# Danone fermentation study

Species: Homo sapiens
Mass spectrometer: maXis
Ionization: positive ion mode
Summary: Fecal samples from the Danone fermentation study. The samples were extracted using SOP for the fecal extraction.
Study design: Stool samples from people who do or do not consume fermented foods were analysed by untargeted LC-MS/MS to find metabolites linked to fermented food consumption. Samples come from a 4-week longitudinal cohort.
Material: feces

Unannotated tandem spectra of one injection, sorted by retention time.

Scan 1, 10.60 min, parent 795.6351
strong (>30%): 795.637 793.497 175.130 117.091
medium (5-30%): 525.354 737.496 371.241 554.368 621.413 389.252 447.297 380.246 101.093 99.079 505.336 496.328 467.312 233.180

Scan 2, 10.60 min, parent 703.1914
strong (>30%): 365.135 447.294 679.461 563.378 699.977 117.090 505.340 621.417 409.770 438.289 699.474 233.177 366.140 389.255 87.042 305.871 267.176 467.312

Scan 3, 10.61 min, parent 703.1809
strong (>30%): 365.137 117.090 267.178 305.871 175.133 447.290 621.417 438.285 679.463 389.251 699.475 215.141 325.219 699.979 247.830 186.126 87.042 302.210

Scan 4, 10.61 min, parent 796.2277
strong (>30%): 793.492 496.328 409.264 621.418 117.089 505.330 467.305 794.494 447.290 679.462 99.079 157.118 175.133 380.239 215.151 438.289 737.508 389.249

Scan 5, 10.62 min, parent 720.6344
strong (>30%): 283.264 720.631 284.269
medium (5-30%): 685.432 233.177 87.041 439.203 717.572 495.262 341.193 612.937 663.452 718.586 718.810 469.353 652.297 205.113 549.326

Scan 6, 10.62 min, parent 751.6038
strong (>30%): 751.604
medium (5-30%): 748.512 749.840 749.547 748.840 749.502 706.157 706.513 707.158 706.475 337.103 87.042 749.015 749.145 434.364 720.529 101.069 310.285

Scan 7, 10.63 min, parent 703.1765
strong (>30%): 365.134 447.295 679.460 563.373 325.214 496.329 699.975 409.265 505.332 699.489 621.415 438.289 389.249 117.090 467.309 267.177 233.174 81.028

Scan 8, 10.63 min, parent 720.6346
strong (>30%): 283.263 720.634 685.440
medium (5-30%): 337.104 87.042 663.464 718.563 284.261 117.090 283.218 717.515 718.821 607.403 338.107 247.833 604.323 718.453 325.234

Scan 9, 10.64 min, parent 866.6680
strong (>30%): 866.670
medium (5-30%): 863.574 864.631 864.588
weak (<5%): 581.416 864.673 87.042 865.106 706.144 849.577 803.234 206.187 863.696 510.310 802.883 706.487 857.821 331.226

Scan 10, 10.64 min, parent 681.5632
strong (>30%): 365.136 681.559 337.105
medium (5-30%): 366.138 495.266 338.106 663.443 679.459 607.389
weak (<5%): 439.205 678.419 551.337 496.267 415.938 678.392 331.204 337.053 186.130

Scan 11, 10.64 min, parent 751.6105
strong (>30%): 751.605
medium (5-30%): 749.838 748.512 749.008 706.494 749.510 706.153 748.825 749.603 157.119 310.280 117.092 706.820 337.102 748.600
weak (<5%): 496.347 533.367 748.153

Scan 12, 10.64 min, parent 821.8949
strong (>30%): 821.889 802.880 820.245 803.222
medium (5-30%): 803.561 803.895 804.224 417.253 819.907 819.263 477.324 87.041 524.844 818.078 819.094 684.456 684.647 786.530
